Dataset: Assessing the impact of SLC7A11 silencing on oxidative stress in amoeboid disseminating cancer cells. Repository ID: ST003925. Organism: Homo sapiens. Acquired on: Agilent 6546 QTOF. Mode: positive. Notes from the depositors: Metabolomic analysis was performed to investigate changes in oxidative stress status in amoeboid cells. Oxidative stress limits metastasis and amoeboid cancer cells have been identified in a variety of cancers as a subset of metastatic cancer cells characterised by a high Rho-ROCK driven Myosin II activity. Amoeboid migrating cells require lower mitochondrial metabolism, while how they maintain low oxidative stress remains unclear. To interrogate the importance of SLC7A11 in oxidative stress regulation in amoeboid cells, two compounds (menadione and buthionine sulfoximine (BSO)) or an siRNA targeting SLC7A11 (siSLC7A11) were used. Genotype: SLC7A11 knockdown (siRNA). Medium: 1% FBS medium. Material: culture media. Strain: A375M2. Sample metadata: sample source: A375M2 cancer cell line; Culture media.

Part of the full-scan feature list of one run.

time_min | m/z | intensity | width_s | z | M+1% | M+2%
9.73 | 174.184 | 4.5e4 | 5 | 1 | 10 | -
9.73 | 187.095 | 1.8e4 | 5 | - | - | -
9.73 | 528.196 | 1.6e4 | 18 | 1 | 37 | 11
9.73 | 413.247 | 9.7e3 | 5 | - | - | -
9.73 | 360.163 | 8.9e3 | 5 | - | - | -
9.73 | 497.231 | 7.2e3 | 3 | - | - | -
9.73 | 239.965 | 6.7e3 | 26 | - | - | -
9.75 | 476.303 | 1.3e4 | 5 | - | - | -
9.77 | 102.925 | 2.5e4 | 24 | - | - | -
9.77 | 240.121 | 2.5e4 | 6 | 1 | 17 | -
9.77 | 213.071 | 9.3e3 | 6 | - | - | -
9.77 | 246.932 | 6.5e3 | 23 | - | - | -
9.77 | 375.062 | 6.0e3 | 5 | - | - | -
9.77 | 235.072 | 5.9e3 | 5 | - | - | -
9.78 | 176.970 | 3.4e4 | 26 | - | - | -
9.78 | 247.073 | 2.6e4 | 10 | 1 | 13 | -
9.78 | 529.070 | 1.6e4 | 10 | - | - | -
9.78 | 705.031 | 1.3e4 | 10 | 1 | 28 | 27
9.78 | 100.020 | 7.4e3 | 9 | - | - | -
9.78 | 375.126 | 6.1e3 | 7 | - | - | -
9.80 | 245.057 | 3.5e4 | 10 | - | - | -
9.80 | 201.067 | 2.5e4 | 10 | - | - | -
9.80 | 199.051 | 2.0e4 | 10 | - | - | -
9.80 | 316.976 | 1.5e4 | 6 | 1 | 22 | -
9.80 | 535.085 | 1.3e4 | 10 | 1 | 29 | 18
9.80 | 322.993 | 1.3e4 | 6 | - | - | -
9.80 | 218.938 | 8.1e3 | 23 | - | - | -
9.80 | 727.010 | 7.9e3 | 10 | - | - | -
9.80 | 371.991 | 7.2e3 | 14 | - | - | -
9.80 | 136.930 | 6.0e3 | 23 | - | - | -
9.82 | 169.074 | 2.6e4 | 5 | 1 | 17 | -
9.82 | 619.410 | 1.2e4 | 5 | - | - | -
9.85 | 236.898 | 3.5e4 | 21 | - | - | -
9.85 | 116.940 | 2.4e4 | 24 | - | - | -
9.85 | 215.123 | 1.9e4 | 9 | 1 | 14 | -
9.85 | 218.887 | 9.4e3 | 21 | - | - | -
9.87 | 385.241 | 3.9e4 | 5 | 1 | 26 | -
9.87 | 198.939 | 1.5e4 | 25 | - | - | -
9.87 | 495.236 | 1.5e4 | 6 | 1 | 18 | -
9.87 | 209.127 | 9.1e3 | 10 | - | - | -
9.87 | 434.841 | 8.7e3 | 24 | - | - | -
9.87 | 450.806 | 6.0e3 | 20 | - | - | -
9.88 | 300.214 | 1.1e4 | 5 | - | - | -
9.88 | 456.823 | 6.5e3 | 21 | - | - | -
9.90 | 239.123 | 1.4e4 | 5 | - | - | -
9.90 | 413.247 | 1.1e4 | 6 | - | - | -
9.92 | 422.101 | 2.3e4 | 7 | 1 | 16 | 10
9.92 | 334.219 | 1.4e4 | 5 | - | - | -
9.92 | 520.328 | 9.4e3 | 5 | - | - | -
9.92 | 309.127 | 8.3e3 | 10 | - | - | -
9.92 | 444.083 | 6.8e3 | 10 | - | - | -
9.93 | 201.067 | 3.9e4 | 10 | - | - | -
9.93 | 494.122 | 2.3e4 | 10 | - | - | -
9.93 | 329.108 | 1.6e4 | 15 | - | - | -
9.93 | 265.113 | 1.5e4 | 6 | - | - | -
9.93 | 428.825 | 1.5e4 | 26 | - | - | -
9.93 | 126.935 | 1.2e4 | 17 | - | - | -
9.93 | 100.020 | 1.1e4 | 10 | - | - | -
9.93 | 242.031 | 9.7e3 | 27 | - | - | -
9.93 | 374.902 | 7.0e3 | 36 | - | - | -
9.93 | 259.072 | 6.2e3 | 5 | - | - | -
9.95 | 366.959 | 2.1e4 | 9 | - | - | -
9.95 | 420.172 | 1.7e4 | 5 | - | - | -
9.95 | 397.168 | 1.3e4 | 12 | - | - | -
9.95 | 727.009 | 1.3e4 | 10 | - | - | -
9.95 | 505.138 | 1.2e4 | 7 | 1 | 28 | -
9.95 | 388.941 | 1.1e4 | 8 | - | - | -
9.95 | 126.000 | 9.8e3 | 10 | - | - | -
9.95 | 557.067 | 8.7e3 | 11 | - | - | -
9.95 | 478.131 | 8.3e3 | 7 | - | - | -
9.95 | 419.150 | 7.8e3 | 7 | - | - | -
9.95 | 252.863 | 6.8e3 | 26 | - | - | -
9.95 | 551.052 | 6.8e3 | 13 | - | - | -
9.95 | 284.012 | 6.5e3 | 8 | - | - | -
9.95 | 748.991 | 6.2e3 | 11 | - | - | -
9.95 | 703.093 | 6.1e3 | 5 | - | - | -
9.97 | 321.060 | 4.2e4 | 9 | 1 | 17 | -
9.97 | 125.026 | 2.7e4 | 10 | - | - | -
9.97 | 473.103 | 2.0e4 | 6 | - | - | -
9.97 | 382.925 | 1.7e4 | 11 | - | - | -
9.97 | 157.016 | 1.6e4 | 10 | - | - | -
9.97 | 169.016 | 1.2e4 | 11 | - | - | -
9.97 | 210.042 | 1.1e4 | 11 | - | - | -
9.97 | 284.108 | 9.8e3 | 6 | - | - | -
9.97 | 327.077 | 7.7e3 | 6 | - | - | -
9.97 | 114.127 | 7.6e3 | 4 | - | - | -
9.97 | 625.146 | 7.3e3 | 4 | - | - | -
9.97 | 467.086 | 6.4e3 | 8 | - | - | -
9.98 | 147.111 | 1.6e4 | 6 | - | - | -
9.98 | 203.079 | 8.7e3 | 6 | - | - | -
9.98 | 220.041 | 7.9e3 | 5 | - | - | -
9.98 | 109.049 | 6.4e3 | 19 | - | - | -
10.00 | 335.103 | 4.7e4 | 7 | 1 | 22 | -
10.00 | 160.041 | 3.6e4 | 6 | - | - | -
10.00 | 114.036 | 2.5e4 | 5 | - | - | -
10.00 | 322.173 | 2.3e4 | 6 | 1 | 20 | -
10.00 | 465.093 | 2.0e4 | 7 | - | - | -
10.00 | 130.085 | 1.8e4 | 5 | - | - | -
10.00 | 509.213 | 1.8e4 | 6 | 1 | 28 | -
10.00 | 544.233 | 1.4e4 | 5 | 1 | 44 | -
10.00 | 522.251 | 1.2e4 | 5 | - | - | -
10.00 | 204.132 | 1.1e4 | 6 | - | - | -
10.00 | 532.975 | 8.9e3 | 8 | - | - | -
10.00 | 471.110 | 8.9e3 | 7 | - | - | -
10.00 | 284.144 | 8.5e3 | 5 | - | - | -
10.00 | 519.156 | 8.0e3 | 5 | - | - | -
10.00 | 116.069 | 6.2e3 | 4 | - | - | -
10.00 | 316.991 | 6.0e3 | 10 | - | - | -
10.02 | 587.146 | 4.4e4 | 5 | 1 | 31 | 18
10.02 | 247.072 | 4.3e4 | 10 | 1 | 12 | -
10.02 | 529.070 | 4.1e4 | 10 | 1 | 26 | 16
10.02 | 247.109 | 4.0e4 | 6 | 1 | 14 | -
10.02 | 313.050 | 3.9e4 | 6 | 1 | 15 | -
10.02 | 199.051 | 3.9e4 | 10 | - | - | -
10.02 | 490.171 | 3.3e4 | 5 | - | - | -
10.02 | 535.085 | 3.1e4 | 11 | 1 | 28 | 8
10.02 | 705.031 | 3.1e4 | 10 | 1 | 26 | 15
10.02 | 615.145 | 3.0e4 | 7 | 1 | 33 | 50
10.02 | 202.051 | 2.8e4 | 6 | - | - | -
10.02 | 443.112 | 2.6e4 | 6 | 1 | 24 | -
10.02 | 110.059 | 2.5e4 | 6 | - | - | -
10.02 | 199.069 | 2.4e4 | 9 | - | - | -
10.02 | 445.117 | 2.1e4 | 10 | 1 | 19 | 17
10.02 | 803.165 | 2.1e4 | 5 | 1 | 41 | -
10.02 | 510.993 | 2.1e4 | 8 | 1 | 17 | -
10.02 | 763.109 | 1.7e4 | 5 | - | - | -
10.02 | 207.042 | 1.6e4 | 7 | - | - | -
10.02 | 217.062 | 1.5e4 | 7 | - | - | -
10.02 | 176.072 | 1.4e4 | 6 | - | - | -
10.02 | 664.974 | 1.3e4 | 6 | - | - | -
10.02 | 571.171 | 1.2e4 | 6 | - | - | -
10.02 | 473.035 | 1.0e4 | 6 | - | - | -
10.02 | 825.144 | 9.6e3 | 6 | - | - | -
10.02 | 427.135 | 8.8e3 | 5 | 1 | 40 | -
10.02 | 880.993 | 8.4e3 | 9 | - | - | -
10.02 | 711.044 | 8.2e3 | 13 | 1 | 38 | -
10.02 | 742.977 | 8.2e3 | 10 | - | - | -
10.02 | 1019.181 | 8.0e3 | 4 | - | - | -
10.02 | 153.101 | 7.9e3 | 6 | - | - | -
10.02 | 277.029 | 7.8e3 | 9 | - | - | -
10.02 | 128.069 | 7.6e3 | 13 | - | - | -
10.02 | 108.043 | 7.5e3 | 6 | - | - | -
10.02 | 761.169 | 7.4e3 | 5 | - | - | -
10.02 | 359.055 | 7.2e3 | 6 | - | - | -
10.02 | 267.118 | 7.2e3 | 11 | - | - | -
10.02 | 785.086 | 7.1e3 | 4 | - | - | -
10.02 | 475.026 | 6.8e3 | 6 | - | - | -
10.02 | 104.999 | 6.8e3 | 5 | - | - | -
10.02 | 111.054 | 6.7e3 | 5 | - | - | -
10.02 | 1019.193 | 6.3e3 | 7 | - | - | -
10.02 | 111.090 | 6.2e3 | 5 | - | - | -
10.02 | 831.161 | 6.2e3 | 5 | - | - | -
10.02 | 979.124 | 6.1e3 | 5 | - | - | -
10.03 | 139.085 | 3.8e4 | 6 | - | - | -
10.03 | 593.162 | 3.8e4 | 5 | 1 | 27 | 17
10.03 | 609.128 | 3.6e4 | 5 | 1 | 25 | 19
10.03 | 105.032 | 3.0e4 | 6 | - | - | -
10.03 | 889.240 | 2.8e4 | 5 | 1 | 54 | 28
10.03 | 199.106 | 2.2e4 | 6 | - | - | -
10.03 | 905.207 | 1.9e4 | 5 | 1 | 27 | 31
10.03 | 153.064 | 1.9e4 | 6 | - | - | -
10.03 | 911.223 | 1.5e4 | 5 | 1 | 39 | 37
10.03 | 335.041 | 1.5e4 | 7 | - | - | -
10.03 | 105.043 | 1.2e4 | 7 | - | - | -
10.03 | 526.960 | 1.1e4 | 6 | - | - | -
10.03 | 518.290 | 9.6e3 | 8 | - | - | -
10.03 | 539.262 | 9.1e3 | 7 | 1 | 40 | -
10.03 | 218.011 | 7.4e3 | 7 | - | - | -
10.03 | 1201.282 | 7.2e3 | 4 | - | - | -
10.03 | 689.053 | 7.1e3 | 9 | - | - | -
10.03 | 732.493 | 7.0e3 | 4 | - | - | -
10.03 | 495.022 | 6.9e3 | 7 | - | - | -
10.05 | 295.123 | 1.4e4 | 6 | - | - | -
10.05 | 1147.459 | 9.7e3 | 6 | 2 | 89 | -
10.05 | 416.224 | 8.7e3 | 4 | - | - | -
10.05 | 158.080 | 8.5e3 | 5 | - | - | -
10.05 | 393.973 | 6.5e3 | 6 | - | - | -
10.05 | 564.354 | 6.0e3 | 4 | - | - | -
10.07 | 569.190 | 4.2e4 | 4 | 1 | 32 | -
10.07 | 591.172 | 2.3e4 | 5 | - | - | -
10.07 | 871.285 | 1.9e4 | 4 | - | - | -
10.07 | 553.213 | 1.2e4 | 4 | - | - | -
10.07 | 520.105 | 9.5e3 | 6 | - | - | -
10.07 | 585.283 | 9.5e3 | 4 | - | - | -
10.07 | 767.133 | 8.0e3 | 5 | - | - | -
10.08 | 869.297 | 2.4e4 | 5 | - | - | -
10.08 | 875.311 | 2.2e4 | 4 | - | - | -
10.08 | 825.330 | 1.8e4 | 4 | - | - | -
10.08 | 425.156 | 1.8e4 | 13 | 1 | 27 | -
10.08 | 847.313 | 1.7e4 | 4 | - | - | -
10.08 | 474.151 | 1.1e4 | 7 | 1 | 30 | -
10.08 | 1147.419 | 1.1e4 | 4 | - | - | -
10.08 | 409.178 | 1.1e4 | 14 | - | - | -
10.10 | 126.061 | 3.6e4 | 13 | - | - | -
10.10 | 224.027 | 3.5e4 | 7 | - | - | -
10.10 | 155.088 | 3.2e4 | 9 | - | - | -
10.10 | 242.915 | 1.9e4 | 7 | - | - | -
10.10 | 193.132 | 1.5e4 | 7 | - | - | -
10.10 | 239.137 | 1.4e4 | 8 | - | - | -
10.10 | 359.031 | 1.4e4 | 24 | 1 | 25 | -
10.10 | 890.340 | 1.3e4 | 7 | 2 | 92 | -
10.10 | 887.333 | 1.2e4 | 8 | 2 | 96 | -
10.10 | 202.923 | 1.2e4 | 7 | - | - | -
10.10 | 169.104 | 1.2e4 | 7 | - | - | -
10.10 | 898.323 | 7.5e3 | 5 | 2 | 78 | -
10.10 | 1132.441 | 6.9e3 | 4 | - | - | -
10.10 | 996.429 | 6.6e3 | 4 | 2 | 77 | -
10.10 | 555.221 | 6.2e3 | 4 | - | - | -
10.12 | 749.176 | 4.7e4 | 6 | 1 | 35 | 10
10.12 | 502.149 | 4.0e4 | 5 | 1 | 25 | -
10.12 | 176.064 | 3.7e4 | 6 | - | - | -
10.12 | 493.037 | 3.7e4 | 18 | 1 | 15 | -
10.12 | 1129.459 | 3.5e4 | 5 | 1 | 51 | 25
10.12 | 183.111 | 3.3e4 | 8 | 1 | 14 | -
10.12 | 813.377 | 3.2e4 | 6 | 1 | 50 | 31
10.12 | 138.090 | 2.7e4 | 8 | - | - | -
10.12 | 771.158 | 2.5e4 | 6 | 1 | 32 | -
10.12 | 879.349 | 2.4e4 | 7 | 2 | 81 | -
10.12 | 1113.482 | 2.2e4 | 5 | 1 | 68 | 44
10.12 | 515.020 | 2.1e4 | 6 | - | - | -
10.12 | 868.359 | 1.8e4 | 7 | 2 | 81 | -
10.12 | 499.053 | 1.8e4 | 6 | - | - | -
10.12 | 595.206 | 1.7e4 | 4 | 1 | 34 | -
10.12 | 521.036 | 1.7e4 | 6 | - | - | -
10.12 | 758.284 | 1.5e4 | 5 | 1 | 51 | -
10.12 | 668.999 | 1.4e4 | 7 | - | - | -
10.12 | 780.271 | 1.4e4 | 4 | - | - | -
10.12 | 867.310 | 1.4e4 | 5 | 1 | 50 | -
10.12 | 774.255 | 1.3e4 | 5 | - | - | -
10.12 | 477.065 | 1.3e4 | 6 | - | - | -
10.12 | 730.290 | 1.3e4 | 6 | 1 | 43 | -
10.12 | 1135.474 | 1.2e4 | 4 | - | - | -
10.12 | 281.078 | 1.2e4 | 9 | - | - | -
10.12 | 1071.262 | 1.2e4 | 5 | 1 | 43 | -
10.12 | 1021.282 | 1.2e4 | 6 | 1 | 56 | -
10.12 | 1049.279 | 1.2e4 | 6 | 1 | 60 | -
10.12 | 765.143 | 1.2e4 | 6 | - | - | -
10.12 | 845.321 | 1.1e4 | 6 | 1 | 50 | -
10.12 | 215.137 | 1.1e4 | 7 | - | - | -
10.12 | 791.395 | 1.0e4 | 4 | 1 | 54 | -
10.12 | 712.963 | 1.0e4 | 6 | - | - | -
10.12 | 567.205 | 9.7e3 | 4 | - | - | -
10.12 | 755.189 | 9.7e3 | 6 | - | - | -
10.12 | 752.271 | 9.6e3 | 5 | 1 | 43 | -
10.12 | 690.980 | 9.5e3 | 6 | - | - | -
10.12 | 799.157 | 9.3e3 | 6 | - | - | -
10.12 | 440.859 | 9.3e3 | 5 | - | - | -
10.12 | 589.188 | 8.5e3 | 4 | - | - | -
10.12 | 418.876 | 8.5e3 | 7 | - | - | -
10.12 | 1052.375 | 8.4e3 | 4 | - | - | -
10.12 | 124.075 | 8.3e3 | 8 | - | - | -
10.12 | 777.170 | 8.3e3 | 4 | - | - | -
10.12 | 396.894 | 8.2e3 | 9 | - | - | -
10.12 | 1101.460 | 8.2e3 | 4 | - | - | -
10.12 | 1107.466 | 7.6e3 | 4 | - | - | -
10.12 | 1027.294 | 7.4e3 | 5 | - | - | -
10.12 | 1043.262 | 7.3e3 | 5 | - | - | -
10.12 | 127.049 | 6.5e3 | 7 | - | - | -
10.12 | 211.675 | 6.4e3 | 13 | - | - | -
10.12 | 480.164 | 6.3e3 | 4 | - | - | -
10.12 | 947.116 | 6.2e3 | 4 | - | - | -
10.12 | 290.193 | 6.1e3 | 6 | - | - | -
10.12 | 787.124 | 6.0e3 | 14 | - | - | -
10.13 | 141.064 | 2.2e4 | 8 | - | - | -
10.13 | 190.178 | 2.0e4 | 5 | - | - | -
10.13 | 142.158 | 1.0e4 | 4 | - | - | -
10.13 | 144.091 | 9.6e3 | 7 | - | - | -
10.13 | 110.095 | 9.1e3 | 7 | - | - | -
10.13 | 941.102 | 8.2e3 | 7 | - | - | -
10.13 | 211.512 | 6.9e3 | 15 | - | - | -
10.13 | 211.622 | 6.1e3 | 5 | - | - | -
10.13 | 322.993 | 6.0e3 | 7 | - | - | -
10.15 | 444.082 | 8.4e3 | 10 | - | - | -
10.15 | 211.549 | 6.4e3 | 15 | - | - | -
10.17 | 533.213 | 3.9e4 | 7 | 1 | 32 | -
10.17 | 814.829 | 1.8e4 | 5 | 2 | 71 | -
10.17 | 803.838 | 1.1e4 | 5 | 2 | 87 | -
10.17 | 274.104 | 9.1e3 | 5 | - | - | -
10.17 | 825.818 | 7.9e3 | 5 | - | - | -
10.17 | 527.119 | 7.1e3 | 12 | - | - | -
10.17 | 822.813 | 7.1e3 | 5 | 2 | 99 | -
10.17 | 199.069 | 6.2e3 | 8 | - | - | -
10.18 | 247.072 | 1.7e4 | 12 | - | - | -
10.18 | 201.067 | 1.7e4 | 12 | - | - | -
10.18 | 245.056 | 1.6e4 | 11 | - | - | -
10.18 | 102.924 | 1.5e4 | 5 | - | - | -
10.18 | 194.077 | 1.3e4 | 4 | - | - | -
10.18 | 120.010 | 1.2e4 | 6 | - | - | -
10.18 | 505.137 | 1.1e4 | 6 | - | - | -
10.18 | 428.825 | 1.1e4 | 5 | - | - | -
10.18 | 613.072 | 1.1e4 | 8 | 1 | 35 | -
10.18 | 445.116 | 8.6e3 | 11 | - | - | -
10.18 | 815.828 | 6.0e3 | 5 | - | - | -
10.20 | 158.959 | 3.6e4 | 5 | - | - | -
10.20 | 180.061 | 3.6e4 | 5 | - | - | -
10.20 | 175.032 | 3.1e4 | 5 | - | - | -
10.20 | 416.090 | 2.8e4 | 8 | 1 | 25 | -
10.20 | 241.029 | 2.7e4 | 6 | - | - | -
10.20 | 114.036 | 2.5e4 | 6 | - | - | -
10.20 | 176.969 | 2.3e4 | 6 | - | - | -
10.20 | 217.062 | 1.4e4 | 7 | - | - | -
10.20 | 203.081 | 1.2e4 | 5 | - | - | -
10.20 | 447.137 | 1.1e4 | 6 | - | - | -
10.20 | 162.089 | 1.1e4 | 5 | - | - | -
10.20 | 382.924 | 1.0e4 | 4 | - | - | -
10.20 | 214.926 | 1.0e4 | 7 | - | - | -
10.20 | 122.026 | 9.6e3 | 5 | - | - | -
10.20 | 151.982 | 8.5e3 | 5 | - | - | -
10.20 | 583.287 | 8.3e3 | 7 | - | - | -
10.20 | 157.015 | 7.6e3 | 5 | - | - | -
10.20 | 298.049 | 7.4e3 | 4 | - | - | -
10.20 | 169.015 | 7.1e3 | 6 | - | - | -
10.20 | 761.184 | 6.4e3 | 8 | - | - | -
10.22 | 180.100 | 4.7e4 | 5 | - | - | -
10.22 | 247.116 | 1.1e4 | 4 | - | - | -
10.22 | 789.033 | 1.0e4 | 9 | 1 | 43 | -
10.22 | 453.154 | 8.2e3 | 5 | - | - | -
10.22 | 220.040 | 7.6e3 | 9 | - | - | -
10.22 | 144.064 | 7.3e3 | 15 | - | - | -
10.22 | 474.187 | 7.0e3 | 4 | - | - | -
10.22 | 629.308 | 7.0e3 | 5 | - | - | -
10.23 | 869.211 | 1.1e4 | 7 | - | - | -
10.23 | 457.070 | 8.4e3 | 17 | - | - | -
10.23 | 412.137 | 6.6e3 | 5 | - | - | -
10.25 | 114.054 | 2.1e4 | 7 | - | - | -
10.25 | 170.108 | 1.8e4 | 6 | - | - | -
10.25 | 100.038 | 1.1e4 | 7 | - | - | -
10.25 | 372.149 | 1.0e4 | 6 | - | - | -
10.25 | 619.087 | 9.0e3 | 10 | - | - | -
10.25 | 100.074 | 8.1e3 | 7 | - | - | -
10.25 | 494.122 | 7.9e3 | 12 | - | - | -
10.25 | 137.069 | 6.6e3 | 6 | - | - | -
10.25 | 1349.379 | 6.2e3 | 4 | - | - | -
10.25 | 777.170 | 6.2e3 | 5 | - | - | -
10.27 | 749.175 | 3.9e4 | 6 | 1 | 31 | -
10.27 | 1129.458 | 3.8e4 | 6 | 1 | 60 | 21
10.27 | 317.084 | 3.6e4 | 6 | - | - | -
10.27 | 535.085 | 3.0e4 | 6 | 1 | 26 | 14
10.27 | 1113.481 | 2.6e4 | 6 | 1 | 75 | 45
10.27 | 529.069 | 2.5e4 | 11 | 1 | 22 | 15
10.27 | 141.064 | 2.4e4 | 6 | - | - | -
10.27 | 813.378 | 2.2e4 | 5 | 1 | 55 | 38
10.27 | 341.098 | 2.2e4 | 8 | 1 | 23 | -
10.27 | 771.158 | 2.1e4 | 6 | - | - | -
10.27 | 176.064 | 2.1e4 | 6 | - | - | -
10.27 | 785.207 | 1.7e4 | 6 | 1 | 41 | -
10.27 | 705.030 | 1.7e4 | 11 | - | - | -
10.27 | 793.141 | 1.5e4 | 6 | 1 | 37 | -
10.27 | 499.053 | 1.4e4 | 7 | - | - | -
10.27 | 765.143 | 1.3e4 | 7 | 1 | 35 | -
10.27 | 867.308 | 1.2e4 | 6 | 1 | 41 | 49
10.27 | 211.421 | 1.2e4 | 7 | - | - | -
10.27 | 595.206 | 1.2e4 | 6 | 1 | 28 | -
10.27 | 521.036 | 1.1e4 | 6 | - | - | -
10.27 | 557.067 | 1.1e4 | 6 | - | - | -
10.27 | 156.091 | 1.1e4 | 7 | - | - | -
10.27 | 249.088 | 1.0e4 | 8 | - | - | -
10.27 | 791.396 | 1.0e4 | 4 | 1 | 56 | -
10.27 | 211.456 | 9.9e3 | 7 | - | - | -
10.27 | 1107.465 | 8.9e3 | 4 | 1 | 70 | -
10.27 | 477.072 | 8.9e3 | 6 | - | - | -
10.27 | 711.218 | 8.5e3 | 6 | 1 | 48 | -
10.27 | 336.119 | 8.2e3 | 19 | - | - | -
10.27 | 589.187 | 8.1e3 | 5 | - | - | -
10.27 | 711.043 | 7.5e3 | 10 | - | - | -
10.27 | 509.213 | 7.2e3 | 4 | - | - | -
10.27 | 184.095 | 7.1e3 | 7 | - | - | -
10.27 | 813.203 | 7.1e3 | 5 | - | - | -
10.27 | 257.130 | 6.9e3 | 16 | - | - | -
10.27 | 1072.263 | 6.7e3 | 5 | - | - | -
10.27 | 1101.458 | 6.6e3 | 4 | - | - | -
10.27 | 1123.439 | 6.5e3 | 8 | 1 | 81 | -
10.27 | 1145.428 | 6.4e3 | 4 | - | - | -
10.27 | 1391.599 | 6.4e3 | 5 | - | - | -
10.27 | 567.205 | 6.3e3 | 5 | - | - | -
10.27 | 124.038 | 6.3e3 | 6 | - | - | -
10.27 | 211.603 | 6.1e3 | 10 | - | - | -
10.27 | 425.051 | 6.1e3 | 9 | - | - | -
10.27 | 102.054 | 6.0e3 | 6 | - | - | -
10.28 | 325.121 | 2.7e4 | 8 | 1 | 27 | 21
10.28 | 647.018 | 2.1e4 | 9 | 1 | 22 | -
10.28 | 455.078 | 2.0e4 | 8 | 1 | 34 | -
10.28 | 1135.474 | 1.6e4 | 6 | 1 | 59 | -
10.28 | 1407.580 | 1.1e4 | 5 | 1 | 67 | 33
10.28 | 211.441 | 1.0e4 | 6 | - | - | -
10.28 | 941.105 | 8.6e3 | 8 | - | - | -
10.28 | 141.137 | 7.3e3 | 7 | - | - | -
10.28 | 211.567 | 6.5e3 | 7 | - | - | -
10.28 | 211.530 | 6.0e3 | 15 | - | - | -
10.30 | 110.974 | 1.8e4 | 8 | - | - | -
10.30 | 509.003 | 1.4e4 | 17 | - | - | -
10.30 | 384.149 | 1.0e4 | 5 | - | - | -
10.30 | 397.168 | 6.7e3 | 6 | - | - | -
10.30 | 684.965 | 6.5e3 | 17 | - | - | -
10.32 | 503.188 | 1.5e4 | 5 | - | - | -
10.32 | 363.080 | 6.7e3 | 10 | - | - | -
10.33 | 390.100 | 1.4e4 | 7 | 1 | 28 | -
10.33 | 223.092 | 1.3e4 | 5 | - | - | -
10.33 | 267.118 | 1.2e4 | 5 | - | - | -
10.33 | 673.334 | 9.2e3 | 5 | 1 | 45 | -
